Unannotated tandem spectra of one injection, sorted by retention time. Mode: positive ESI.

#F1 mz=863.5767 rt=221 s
97.0684[0.096]  106.0489[1.000]  107.0873[0.064]  111.0818[0.080]  121.0970[0.093]  131.0531[0.177]  132.0269[0.087]  135.1160[0.066]  149.1321[0.119]  151.1130[0.132]  153.1310[0.066]  193.1244[0.090]  205.1658[0.092]  230.1230[0.074]  240.1620[0.096]  244.1913[0.063]  245.1567[0.069]  258.1743[0.323]  260.9677[0.118]  272.1922[0.190]  290.2024[0.300]  415.2913[0.114]  432.2675[0.130]  454.2770[0.087]  516.2454[0.066]  605.3358[0.065]  651.0788[0.070]  685.4478[0.089]

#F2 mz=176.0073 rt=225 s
76.9981[0.198]  77.9874[0.064]  78.9944[0.104]  79.0212[0.062]  85.9317[0.087]  86.0030[0.520]  86.9760[0.094]  87.9303[0.058]  87.9920[0.110]  95.0062[1.000]  104.0126[0.480]  109.9851[0.096]  113.0197[0.096]  116.0059[0.230]  120.9625[0.048]  146.0075[0.098]  156.9836[0.096]

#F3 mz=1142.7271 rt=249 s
280.1516[0.053]  325.1983[0.078]  422.2528[0.109]  423.2541[0.023]  564.3510[0.020]  582.3626[1.000]  583.3656[0.349]  584.3689[0.057]

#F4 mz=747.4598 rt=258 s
281.1369[0.025]  375.2442[0.021]  457.2906[0.045]  475.2981[0.047]  615.3875[0.116]  616.3958[0.044]  715.4402[1.000]  716.4443[0.383]  717.4503[0.073]  747.4666[0.907]

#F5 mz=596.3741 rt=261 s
124.0881[0.006]  153.1265[0.007]  179.0700[0.005]  276.1503[0.007]  280.1508[0.015]  294.1679[0.147]  295.1378[0.006]  295.1716[0.015]  325.1975[0.036]  326.2015[0.008]  418.2624[0.015]  422.2507[0.009]  436.2664[0.217]  437.2709[0.035]  438.2887[0.007]  450.2810[0.009]  567.3840[0.007]  596.3766[1.000]

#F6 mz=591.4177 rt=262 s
79.0227[0.039]  81.0674[0.051]  97.0598[0.065]  97.1013[0.242]  102.0545[0.418]  107.0467[0.043]  120.0638[1.000]  125.0976[0.158]  135.0989[0.041]  135.1160[0.087]  136.1200[0.043]  142.0017[0.038]  143.0998[0.035]  144.0668[0.068]  212.1568[0.092]  240.1529[0.039]  254.1744[0.252]  255.1730[0.054]  258.1684[0.095]  272.1857[0.775]  273.1898[0.168]  290.1919[0.090]  387.0866[0.050]  401.2682[0.064]  415.3074[0.060]  432.2980[0.152]  495.1060[0.040]  574.3926[0.184]

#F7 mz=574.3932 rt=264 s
95.0816[0.292]  102.0525[0.177]  120.0495[0.231]  120.0655[0.553]  125.0966[0.183]  135.0652[0.198]  176.0058[0.288]  216.0431[0.127]  240.1650[0.246]  241.0838[0.101]  241.1571[0.115]  254.1801[0.169]  258.1671[0.106]  272.1791[1.000]  290.1973[0.095]  342.0269[0.193]  393.2079[0.123]  400.9924[0.179]  405.2762[0.161]  414.2859[0.309]  435.2903[0.169]  558.4046[0.104]

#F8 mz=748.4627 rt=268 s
81.0745[0.010]  237.1078[0.017]  391.2400[0.013]  475.3082[0.027]  489.3196[0.009]  501.3215[0.011]  697.4301[0.016]  715.4421[0.079]  716.4348[0.036]  717.4589[0.031]  729.4680[0.076]  730.1227[0.008]  730.4557[0.040]  731.4653[0.008]  740.7162[0.008]  748.4680[1.000]

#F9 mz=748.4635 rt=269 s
135.0927[0.017]  239.1180[0.012]  281.1454[0.011]  291.1781[0.010]  379.1923[0.012]  391.2623[0.016]  393.2254[0.017]  447.2679[0.009]  457.2909[0.011]  472.2636[0.009]  475.3107[0.008]  476.3157[0.017]  501.3150[0.023]  503.3207[0.013]  532.4986[0.014]  535.3116[0.011]  572.3806[0.008]  577.3884[0.014]  631.4091[0.011]  685.4442[0.010]  697.4215[0.014]  714.4640[0.013]  715.4462[0.057]  716.4424[0.040]  729.4624[0.085]  730.4506[0.054]  745.1837[0.008]  748.4681[1.000]

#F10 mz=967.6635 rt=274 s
183.0986[0.027]  325.1994[0.159]  326.2020[0.020]  335.2182[0.055]  495.3298[1.000]  496.3323[0.214]  497.3340[0.025]

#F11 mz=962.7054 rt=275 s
79.0539[0.079]  83.0844[0.120]  97.0999[0.170]  98.1036[0.096]  109.1018[0.077]  111.0837[0.122]  125.0958[1.000]  135.1166[0.203]  139.1049[0.082]  143.1044[0.735]  144.1075[0.102]  153.1023[0.070]  153.1254[0.678]  157.1210[0.103]  161.1155[0.096]  171.1354[0.703]  258.1344[0.073]  267.1873[0.068]  285.2013[0.114]  295.2296[0.078]  303.2105[0.197]  313.2428[0.298]  331.2483[0.285]  454.2964[0.077]  455.3305[0.121]  473.3384[0.181]  490.3855[0.152]  895.5713[0.068]

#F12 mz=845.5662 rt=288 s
106.0501[0.093]  120.0808[0.028]  130.0491[0.068]  135.1166[0.048]  153.1274[0.058]  157.0601[0.078]  194.1541[0.074]  208.1697[0.027]  212.1640[0.074]  226.1410[0.043]  240.1588[1.000]  241.1608[0.099]  254.1746[0.500]  255.1800[0.052]  258.1708[0.197]  272.1860[0.099]  276.1805[0.037]  309.1817[0.029]  414.2847[0.168]  415.2880[0.031]  497.3286[0.042]  511.3419[0.067]  515.3307[0.043]  529.3475[0.035]  671.4509[0.132]  685.4694[0.091]  689.4553[0.044]  845.5701[0.106]

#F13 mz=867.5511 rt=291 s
128.0376[0.019]  183.0957[0.019]  194.1566[0.020]  197.0924[0.018]  197.1117[0.025]  262.1419[0.024]  263.1487[0.018]  273.1845[0.019]  277.1541[0.022]  280.1013[0.017]  280.1502[0.076]  282.1575[0.018]  286.1046[0.023]  294.1687[0.105]  318.1678[0.016]  349.2346[0.022]  383.3115[0.022]  392.2845[0.018]  436.2650[0.269]  438.2711[0.023]  454.2781[0.696]  455.2819[0.111]  456.2767[0.035]  495.3105[0.025]  541.3101[0.017]  694.4337[0.035]  849.5354[0.026]  867.5563[1.000]

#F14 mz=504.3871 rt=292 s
71.0487[0.037]  79.0544[0.036]  81.0690[0.072]  83.0833[0.257]  87.0407[0.073]  97.0655[0.190]  97.1035[0.119]  101.0917[0.040]  107.0880[0.245]  108.0935[0.052]  111.0805[0.281]  111.1185[0.078]  121.0902[0.036]  125.0951[0.262]  129.0907[0.107]  135.1167[0.452]  139.1138[0.075]  143.1062[0.434]  144.1115[0.091]  153.1283[1.000]  154.1234[0.043]  167.1403[0.042]  171.1392[0.098]  185.1541[0.788]  186.1563[0.102]  203.1630[0.104]  285.2128[0.076]  327.2516[0.138]

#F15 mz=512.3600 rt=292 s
138.9668[0.013]  204.9786[0.013]  256.1031[0.015]  323.1346[0.018]  325.1981[0.083]  326.2006[0.020]  338.2398[0.011]  352.2025[0.014]  352.2513[0.150]  353.2639[0.033]  354.2545[0.013]  363.1748[0.009]  402.3900[0.014]  510.2981[0.015]  512.3646[1.000]

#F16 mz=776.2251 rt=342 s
73.0462[0.390]  91.0565[0.207]  149.0423[0.103]  167.0542[0.263]  207.0329[0.123]  223.0665[0.350]  224.0664[0.102]  225.0425[0.837]  226.0456[0.106]  227.0501[0.092]  239.1005[0.076]  266.9949[0.107]  268.9827[0.108]  281.0482[0.238]  283.0368[0.087]  285.0098[0.667]  297.0850[0.099]  299.0621[1.000]  300.0625[0.437]  342.9957[0.084]  355.0713[0.746]  356.0779[0.324]  359.0310[0.308]  360.0265[0.117]  371.1022[0.584]  429.0882[0.305]  445.1189[0.130]  503.1158[0.200]

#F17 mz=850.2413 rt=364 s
73.0457[0.227]  91.0567[0.231]  149.0462[0.153]  167.0576[0.304]  207.0299[0.073]  223.0662[0.280]  225.0443[0.425]  239.0969[0.136]  267.0029[0.164]  281.0514[0.302]  283.0312[0.080]  285.0122[0.594]  287.0145[0.069]  297.0856[0.191]  299.0620[1.000]  300.0677[0.190]  301.0640[0.090]  342.0232[0.134]  343.0010[0.081]  355.0723[0.916]  356.0739[0.146]  359.0316[0.282]  371.1053[0.658]  372.1018[0.166]  429.0965[0.226]  430.0909[0.123]  445.1228[0.138]  503.1063[0.097]

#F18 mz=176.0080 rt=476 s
69.9878[0.021]  76.9986[0.148]  77.9877[0.086]  86.0033[0.414]  86.9928[0.062]  95.0086[1.000]  95.9985[0.106]  97.9957[0.023]  104.0140[0.259]  107.0014[0.075]  108.9969[0.026]  116.0057[0.344]  117.0012[0.026]  125.0115[0.125]  137.0007[0.042]  146.0087[0.096]

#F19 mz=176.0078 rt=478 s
76.9978[0.155]  86.0032[0.268]  86.9945[0.083]  87.9970[0.027]  95.0089[1.000]  95.9995[0.047]  102.9551[0.021]  104.0140[0.217]  106.9997[0.063]  107.9929[0.022]  116.0060[0.224]  125.0102[0.070]  146.0093[0.058]

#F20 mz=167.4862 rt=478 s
78.0139[0.057]  79.0172[0.048]  87.0200[0.070]  90.9947[0.149]  93.0204[0.052]  99.9987[0.135]  100.9904[0.163]  101.0113[0.090]  101.9990[1.000]  102.9944[0.077]  103.9765[0.035]  103.9960[0.140]  107.9455[0.070]  108.0154[0.298]  109.0052[0.300]  117.0234[0.083]  118.0106[0.053]  121.9995[0.056]  135.9807[0.053]  137.0117[0.041]  138.0211[0.059]  139.9206[0.043]  146.9833[0.046]  151.9937[0.175]  153.9545[0.039]  155.9531[0.072]  155.9818[0.070]  163.9109[0.063]

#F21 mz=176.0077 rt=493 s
76.9387[0.042]  76.9972[0.193]  77.0511[0.039]  77.0705[0.024]  77.9966[0.048]  86.0033[0.368]  86.9755[0.043]  87.0216[0.045]  95.0087[1.000]  95.0669[0.048]  95.9991[0.110]  97.0000[0.062]  99.0020[0.061]  99.0966[0.023]  102.9736[0.024]  104.0124[0.235]  113.0190[0.040]  116.0058[0.325]  127.0033[0.043]

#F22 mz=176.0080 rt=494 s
76.9989[0.076]  77.0581[0.025]  77.9867[0.045]  85.9849[0.029]  86.0044[0.219]  86.9935[0.153]  87.9303[0.027]  89.9874[0.036]  95.0096[1.000]  95.0549[0.031]  95.9971[0.087]  99.0058[0.021]  104.0121[0.213]  106.9991[0.051]  109.9872[0.026]  116.0046[0.318]  116.9979[0.036]  120.0003[0.029]  120.9909[0.026]  125.0097[0.146]  136.9586[0.024]  137.0046[0.029]  146.0058[0.091]

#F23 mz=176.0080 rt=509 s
72.9897[0.096]  76.9977[0.172]  77.9879[0.048]  78.9867[0.035]  79.0207[0.039]  81.0082[0.037]  85.9748[0.057]  86.0021[0.454]  86.9924[0.230]  87.9974[0.050]  91.9713[0.051]  95.0088[1.000]  95.9874[0.158]  97.0032[0.134]  97.9950[0.054]  100.9353[0.044]  104.0126[0.308]  105.0108[0.036]  108.9949[0.055]  116.0041[0.310]  125.0095[0.040]  129.0038[0.044]  137.0034[0.084]  156.9839[0.047]

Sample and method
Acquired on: Maxis II HD Bruker q-TOF
Preparation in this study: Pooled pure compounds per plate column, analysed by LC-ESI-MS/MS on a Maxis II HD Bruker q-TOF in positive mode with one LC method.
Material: (E)-undec-2-enedioic acid
Run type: standard
Study: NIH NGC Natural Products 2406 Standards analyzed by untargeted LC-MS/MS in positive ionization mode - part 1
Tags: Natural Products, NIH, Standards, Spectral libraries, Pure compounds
